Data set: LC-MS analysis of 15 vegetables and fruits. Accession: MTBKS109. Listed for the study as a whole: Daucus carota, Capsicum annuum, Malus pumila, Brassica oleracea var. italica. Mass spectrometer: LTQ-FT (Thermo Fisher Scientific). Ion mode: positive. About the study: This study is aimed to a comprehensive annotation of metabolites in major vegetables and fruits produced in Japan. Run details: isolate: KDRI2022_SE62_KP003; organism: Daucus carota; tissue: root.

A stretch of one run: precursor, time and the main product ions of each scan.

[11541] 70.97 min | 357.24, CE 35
341.21: 1000
323.27: 110
251.08: 82
265.14: 54

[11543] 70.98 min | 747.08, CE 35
728.92: 1000
554.35: 367
645.06: 346
565.28: 279
369.99: 272
732.47: 259
629.84: 212
503.59: 184
325.07: 178
493.38: 175
241.35: 172
729.53: 166
689.06: 166
727.96: 159
465.36: 156
411.18: 146
709.93: 142
703.96: 131
687.53: 125
618.63: 120
670.89: 113
542.95: 112

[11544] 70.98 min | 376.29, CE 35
359.17: 1000
358.17: 898
341.07: 686
313.03: 366
329.93: 283
327.32: 233
299.15: 201
259.38: 184
348.56: 178
302.73: 142
334.97: 130
231.37: 118
248.15: 107
112.95: 106
333.05: 104
195.12: 88
291.31: 85
118.99: 83
200.87: 76
356.13: 74
219.08: 72
330.85: 68

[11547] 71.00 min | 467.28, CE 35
409.33: 1000
449.32: 893
297.00: 338
279.45: 256
450.12: 238
405.38: 220
431.21: 215
433.36: 214
421.08: 201
313.39: 189
393.08: 169
198.91: 166
351.25: 153
246.08: 145
412.97: 143
423.08: 142
213.10: 139
452.14: 138
369.27: 137
295.31: 137
400.65: 137
344.04: 133

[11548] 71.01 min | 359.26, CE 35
341.25: 1000
271.05: 106
251.26: 68
323.33: 64
263.17: 48

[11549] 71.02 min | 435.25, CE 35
337.32: 1000
417.28: 794
416.58: 643
263.14: 268
377.26: 260
399.20: 228
361.06: 216
341.32: 194
227.08: 186
371.39: 181
346.93: 180
314.97: 172
403.04: 154
289.37: 141
286.94: 136
278.43: 136
390.11: 123
245.07: 119
385.28: 108
297.00: 93
393.24: 92
267.25: 90

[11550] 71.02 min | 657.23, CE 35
638.94: 1000
321.04: 567
359.33: 514
471.11: 468
347.22: 406
483.36: 406
339.32: 405
309.20: 400
565.19: 357
501.10: 354
621.25: 346
469.08: 276
524.90: 244
519.28: 196
357.14: 181
199.30: 176
620.57: 173
288.06: 162
315.00: 159
217.12: 153
499.42: 151
337.27: 149

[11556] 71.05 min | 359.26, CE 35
341.26: 1000
251.23: 121
265.29: 86
323.24: 77

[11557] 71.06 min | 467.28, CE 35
449.25: 1000
407.35: 761
409.09: 424
351.21: 386
295.09: 328
448.54: 263
450.34: 243
431.35: 222
260.92: 213
385.55: 206
313.10: 193
435.35: 175
377.10: 155
379.97: 143
393.39: 137
152.11: 127
398.86: 119
402.29: 116
431.95: 112
309.41: 112
361.11: 109
219.17: 103

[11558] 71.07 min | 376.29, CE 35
359.09: 1000
358.12: 517
334.88: 399
341.52: 388
340.66: 306
312.90: 230
344.82: 212
295.14: 203
355.38: 139
168.99: 137
303.39: 136
316.04: 114
181.24: 94
194.97: 94
225.18: 94
289.11: 93
347.05: 87
139.36: 87
143.93: 85
361.19: 76
332.22: 75
348.94: 75

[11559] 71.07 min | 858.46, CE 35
711.92: 1000
620.42: 839
447.08: 797
661.32: 755
413.46: 691
675.53: 669
840.26: 669
720.07: 564
346.99: 509
481.14: 447
453.11: 437
842.69: 431
636.40: 409
711.15: 378
579.58: 353
670.41: 222
349.13: 221

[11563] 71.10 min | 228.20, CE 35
193.05: 1000
211.04: 743
175.04: 615
210.10: 421
108.97: 48
94.86: 45

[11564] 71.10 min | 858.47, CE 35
840.15: 1000
710.21: 851
355.05: 730
736.99: 597
552.38: 553
661.46: 454
588.22: 420
711.18: 329
822.69: 273
605.42: 251
747.47: 251
714.91: 245
583.95: 231
812.61: 229
813.39: 229
388.38: 186
575.82: 173
382.08: 163
773.12: 151
444.16: 140
447.18: 129
775.29: 129

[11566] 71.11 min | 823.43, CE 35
481.07: 1000
643.29: 602
379.28: 486
445.48: 486
499.35: 395
805.82: 344
787.68: 334
337.05: 332
463.26: 318
427.37: 281
765.67: 273
713.57: 254
661.05: 253
433.53: 224
307.24: 203
243.07: 196
393.47: 172
493.56: 171
371.21: 171
353.08: 168
722.40: 163
389.37: 160

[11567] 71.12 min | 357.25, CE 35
339.19: 1000
321.31: 96

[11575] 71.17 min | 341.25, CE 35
325.23: 1000

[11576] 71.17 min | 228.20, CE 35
193.07: 1000
211.07: 688
175.02: 581
210.12: 446
151.00: 48
94.96: 47
108.91: 41
96.91: 40

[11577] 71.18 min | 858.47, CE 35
499.52: 1000
840.44: 637
823.31: 490
709.36: 486
516.88: 365
710.97: 363
424.17: 356
335.49: 348
817.65: 309
728.93: 274
841.36: 268
835.14: 230
839.77: 211
810.27: 202
828.56: 184
703.30: 170
609.52: 159
782.91: 150
501.40: 130
559.14: 122
528.48: 121
821.99: 121

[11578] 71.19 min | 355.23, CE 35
337.19: 1000
313.76: 180
319.16: 52

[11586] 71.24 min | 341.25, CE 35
325.24: 1000
307.25: 52

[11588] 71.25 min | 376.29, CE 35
359.28: 1000
358.34: 859
313.08: 576
341.38: 398
210.00: 276
276.17: 267
330.20: 206
345.26: 165
316.04: 157
185.07: 156
333.36: 149
361.07: 120
327.10: 119
366.88: 115
208.89: 112
221.05: 108
275.47: 108
314.26: 98
115.16: 95
183.15: 93
325.03: 91
302.42: 91

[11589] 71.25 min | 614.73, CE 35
596.16: 1000
582.40: 981
497.54: 757
307.38: 687
426.43: 532
578.43: 506
447.76: 466
511.26: 439
434.08: 436
375.35: 358
393.25: 330
425.29: 306
575.82: 295
392.51: 292
597.66: 292
239.21: 290
527.55: 277
456.38: 276
273.54: 275
465.44: 255
542.56: 240
411.82: 228

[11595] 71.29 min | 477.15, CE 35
458.98: 1000
339.00: 721
389.18: 285
414.58: 249
403.30: 237
321.33: 228
185.32: 219
431.26: 206
415.56: 205
445.41: 201
255.07: 198
459.71: 174
196.83: 162
443.35: 161
404.11: 151
302.96: 146
180.94: 140
287.02: 140
283.36: 132
417.26: 123
460.32: 123
271.46: 117

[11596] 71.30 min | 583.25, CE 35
402.21: 1000
565.32: 216
403.24: 190
568.21: 172
304.14: 165
555.32: 140
566.29: 126
539.40: 123
510.33: 121
567.33: 119
280.24: 104
509.34: 99
366.25: 92
511.31: 68
521.37: 68
342.26: 54
374.20: 54
384.26: 50
404.37: 47
343.29: 44
356.34: 40

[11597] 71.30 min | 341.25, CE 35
325.23: 1000
307.25: 42

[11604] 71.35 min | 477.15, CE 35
459.49: 1000
339.09: 804
403.23: 465
449.10: 376
321.19: 354
385.45: 231
389.48: 226
458.28: 222
419.47: 197
343.03: 184
433.17: 168
269.03: 163
230.22: 155
445.36: 148
430.48: 138
432.22: 132
393.68: 131
435.73: 124
477.13: 124
440.54: 121
295.26: 114
374.88: 112

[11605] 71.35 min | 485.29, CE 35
467.37: 1000
466.55: 653
311.36: 597
237.12: 517
476.07: 489
277.23: 380
249.27: 358
333.23: 347
297.12: 317
313.26: 306
425.30: 278
427.21: 269
437.51: 244
225.21: 243
194.92: 231
215.20: 220
468.58: 206
348.31: 206
341.29: 184
438.96: 174
457.29: 174
453.42: 169

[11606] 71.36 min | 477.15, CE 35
460.27: 1000
459.22: 649
415.10: 255
461.23: 249
347.25: 213
411.27: 212
419.11: 209
297.31: 209
322.08: 183
433.33: 170
337.38: 132
469.22: 132
268.18: 128
324.24: 119
407.13: 116
432.55: 116
435.47: 102
386.06: 100
443.44: 99
397.25: 98
137.03: 96
400.01: 84

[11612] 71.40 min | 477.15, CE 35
339.24: 1000
459.57: 946
403.29: 882
255.23: 516
414.18: 480
460.27: 458
458.92: 455
319.37: 402
440.48: 352
458.21: 336
225.15: 264
441.36: 262
297.95: 259
443.37: 259
370.68: 238
258.99: 237
387.16: 204
416.50: 199
253.14: 196
210.98: 193
354.10: 189
329.16: 177

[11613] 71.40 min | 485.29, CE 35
467.43: 1000
175.04: 560
468.32: 525
470.59: 488
253.06: 386
341.00: 383
311.12: 376
181.05: 345
453.44: 327
327.24: 325
484.98: 322
469.96: 281
297.16: 266
241.37: 260
353.07: 258
303.42: 246
313.21: 238
362.36: 228
388.44: 218
410.22: 214
411.18: 200
439.32: 177

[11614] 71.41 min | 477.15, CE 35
460.22: 1000
459.30: 474
414.92: 313
397.24: 278
272.00: 230
297.19: 212
457.27: 203
340.12: 171
419.54: 167
405.01: 160
403.20: 152
418.17: 142
322.03: 119
370.95: 114
245.15: 114
381.49: 113
254.97: 112
461.21: 109
152.79: 108
325.00: 107
404.04: 103
197.18: 101

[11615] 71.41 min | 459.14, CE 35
321.06: 1000
427.16: 614
441.18: 204
311.18: 54
329.27: 45
413.50: 43
136.81: 42

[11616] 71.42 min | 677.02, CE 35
658.52: 1000
640.87: 735
618.39: 701
646.46: 565
659.31: 558
326.97: 486
329.21: 418
643.58: 415
268.84: 411
657.58: 394
632.90: 393
399.17: 373
514.26: 364
632.14: 348
427.75: 339
620.49: 320
310.09: 315
337.04: 311
367.23: 305
524.43: 304
469.30: 303
630.98: 302

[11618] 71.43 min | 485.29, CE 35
466.92: 1000
457.82: 282
425.38: 239
397.23: 201
341.09: 200
441.70: 169
309.44: 164
449.30: 162
468.39: 151
267.26: 144
467.55: 142
461.42: 127
322.02: 123
205.26: 116
406.84: 114
485.39: 111
253.22: 111
258.48: 107
295.08: 107
313.39: 106
403.87: 103
211.22: 101

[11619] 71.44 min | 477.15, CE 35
460.23: 1000
459.44: 642
461.35: 493
450.14: 399
405.33: 324
340.20: 272
420.48: 271
447.49: 198
374.26: 174
431.73: 172
421.99: 172
417.41: 165
148.88: 162
415.12: 159
414.06: 156
403.78: 155
397.42: 151
454.30: 135
392.37: 131
285.04: 129
395.48: 126
393.87: 123

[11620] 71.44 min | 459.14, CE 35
321.17: 1000
427.23: 577
299.37: 81
441.39: 75
440.36: 71
384.68: 60
289.13: 59
415.42: 58
261.04: 49
401.08: 46
422.32: 46
442.26: 45
403.33: 45
417.29: 41

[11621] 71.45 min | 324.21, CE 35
268.13: 1000

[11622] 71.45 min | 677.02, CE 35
658.27: 1000
659.12: 874
659.76: 411
620.61: 389
633.14: 365
241.40: 353
640.84: 326
295.29: 279
505.64: 273
343.45: 245
589.65: 238
503.54: 225
646.29: 218
415.34: 193
579.14: 192
218.97: 190
411.37: 186
349.33: 182
527.04: 181
497.61: 175
589.04: 174
626.23: 173

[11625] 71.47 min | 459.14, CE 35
321.06: 1000
427.16: 154
441.37: 97
269.30: 55
289.21: 48
311.19: 43

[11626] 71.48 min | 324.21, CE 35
268.13: 1000

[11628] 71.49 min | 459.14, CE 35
322.19: 1000
397.28: 345
321.23: 248
345.82: 196
428.03: 149
295.23: 142
442.35: 139
290.15: 112
371.37: 107
152.96: 107
386.22: 104
237.09: 104
269.07: 96
441.72: 91
431.98: 88
411.77: 86
415.41: 84
445.08: 79
279.34: 69
328.20: 68
407.14: 68
311.08: 67

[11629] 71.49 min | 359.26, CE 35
341.15: 1000
323.04: 73
251.23: 69

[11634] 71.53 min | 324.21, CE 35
268.13: 1000

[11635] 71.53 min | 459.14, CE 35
322.23: 1000
397.18: 554
442.19: 347
340.26: 155
441.33: 126
321.14: 115
436.19: 91
428.23: 89
309.36: 88
386.91: 79
443.19: 72
428.93: 68
290.12: 63
424.12: 60
301.51: 60
252.81: 57
361.50: 53
232.10: 50
415.08: 49
363.03: 48
345.16: 47
297.05: 47

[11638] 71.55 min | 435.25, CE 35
337.30: 1000
417.34: 510
416.64: 240
263.31: 214
347.36: 187
388.95: 179
385.84: 155
272.29: 113
336.57: 105
252.87: 103
373.28: 101
375.15: 84
345.36: 80
203.14: 76
357.29: 69
224.37: 68
393.53: 66
377.03: 64
381.10: 62
418.27: 62
174.74: 55
399.41: 54

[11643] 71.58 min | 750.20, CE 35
706.18: 1000
732.37: 949
495.19: 578
669.30: 496
622.13: 485
616.50: 351
663.88: 336
633.17: 307
690.74: 305
487.15: 297
569.23: 293
586.28: 275
695.70: 265
503.22: 260
588.26: 257
648.36: 257
329.33: 204
657.75: 198
272.06: 195
551.18: 193
687.27: 181
647.22: 180

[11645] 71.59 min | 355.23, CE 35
337.31: 1000
313.73: 197
162.91: 55
323.20: 54
331.63: 54
319.46: 50
261.18: 47

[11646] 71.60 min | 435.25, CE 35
337.33: 1000
417.32: 982
263.26: 292
416.53: 261
418.36: 230
389.23: 155
377.32: 149
278.61: 105
410.96: 91
373.27: 87
225.18: 85
407.31: 84
245.26: 80
402.85: 78
312.88: 70
374.69: 69
150.81: 68
375.33: 68
303.07: 68
366.80: 63
154.92: 61
354.17: 61

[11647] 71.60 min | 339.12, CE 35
307.17: 1000
321.24: 570
289.10: 370
161.02: 136
320.49: 132
214.94: 114
311.20: 111
295.07: 92
279.10: 89
297.10: 41
163.03: 40

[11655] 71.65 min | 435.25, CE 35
417.04: 1000
337.31: 694
263.26: 266
377.50: 114
375.12: 111
361.02: 99
308.03: 94
213.05: 86
388.73: 69
399.08: 63
245.14: 61
309.17: 59
406.58: 57
161.36: 57
370.97: 55
235.01: 45
324.33: 43

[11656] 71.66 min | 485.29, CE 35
468.14: 1000
478.34: 785
444.72: 499
460.50: 408
440.21: 359
469.46: 318
476.50: 316
428.38: 314
377.19: 310
468.85: 308
466.05: 262
423.01: 243
450.96: 219
384.58: 208
405.33: 204
442.34: 198
401.17: 195
426.28: 172
352.41: 168
431.41: 158
254.97: 147
317.96: 115

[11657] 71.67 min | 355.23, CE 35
337.23: 1000
313.69: 285
331.65: 46

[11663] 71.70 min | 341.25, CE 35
325.23: 1000

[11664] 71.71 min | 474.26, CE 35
456.27: 1000
431.26: 333
333.28: 309
320.35: 186
413.19: 155
259.23: 73
455.61: 71
400.31: 69
418.23: 66

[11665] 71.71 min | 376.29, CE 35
358.04: 1000
359.23: 767
312.79: 387
341.14: 320
367.71: 258
335.15: 214
342.05: 197
313.41: 186
330.43: 153
334.36: 148
238.23: 141
172.87: 135
344.82: 130
261.00: 130
242.08: 119
130.29: 104
154.70: 104
306.32: 101
199.75: 99
271.83: 99
160.85: 98
326.39: 87

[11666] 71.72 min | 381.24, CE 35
363.21: 1000
335.06: 128
323.21: 62
364.26: 62
321.30: 46
293.01: 45

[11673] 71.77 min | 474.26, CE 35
456.15: 1000
333.22: 403
431.28: 304
413.25: 294
320.39: 187
259.27: 109
351.12: 95
277.16: 92
241.29: 90

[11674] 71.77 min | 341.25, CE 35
325.20: 1000

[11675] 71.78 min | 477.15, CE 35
459.25: 1000
458.34: 800
403.26: 336
321.19: 274
339.01: 260
433.20: 238
329.20: 224
460.20: 223
428.25: 185
237.33: 184
415.30: 148
227.28: 136
211.13: 127
434.03: 120
427.11: 116
418.55: 113
420.22: 111
335.26: 108
199.10: 104
322.71: 101
225.27: 94
444.14: 91

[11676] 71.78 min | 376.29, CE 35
359.08: 1000
358.14: 560
341.05: 545
313.08: 324
345.55: 203
335.05: 196
297.32: 195
295.29: 172
331.07: 143
155.97: 118
326.74: 113
318.11: 106
347.06: 104
277.23: 100
362.31: 100
339.55: 95
269.09: 81
349.24: 79
340.18: 75
287.39: 74
298.69: 74
312.15: 74

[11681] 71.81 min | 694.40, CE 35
497.23: 1000
675.96: 677
677.11: 550
659.29: 548
579.89: 523
353.17: 465
637.96: 428
634.39: 334
662.93: 330
391.32: 314
631.10: 230
436.17: 229
514.87: 218
679.33: 201
648.13: 163
526.32: 150
667.43: 147
614.32: 142
310.96: 140
509.33: 138
487.14: 133
663.58: 131

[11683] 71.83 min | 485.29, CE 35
467.28: 1000
425.28: 179
443.86: 167
461.90: 162
439.56: 137
424.15: 120
195.14: 114
411.28: 113
232.07: 112
379.14: 100
312.98: 98
466.61: 97
451.18: 76
369.44: 72
338.97: 70
418.05: 68
183.94: 64
237.46: 60
297.13: 58
269.20: 55
259.08: 48
399.60: 47

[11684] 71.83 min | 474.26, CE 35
456.23: 1000
333.31: 528
431.16: 414
413.28: 268
320.17: 176
241.19: 108
351.21: 107
277.25: 91
259.28: 76
418.24: 52
400.23: 44
411.07: 42
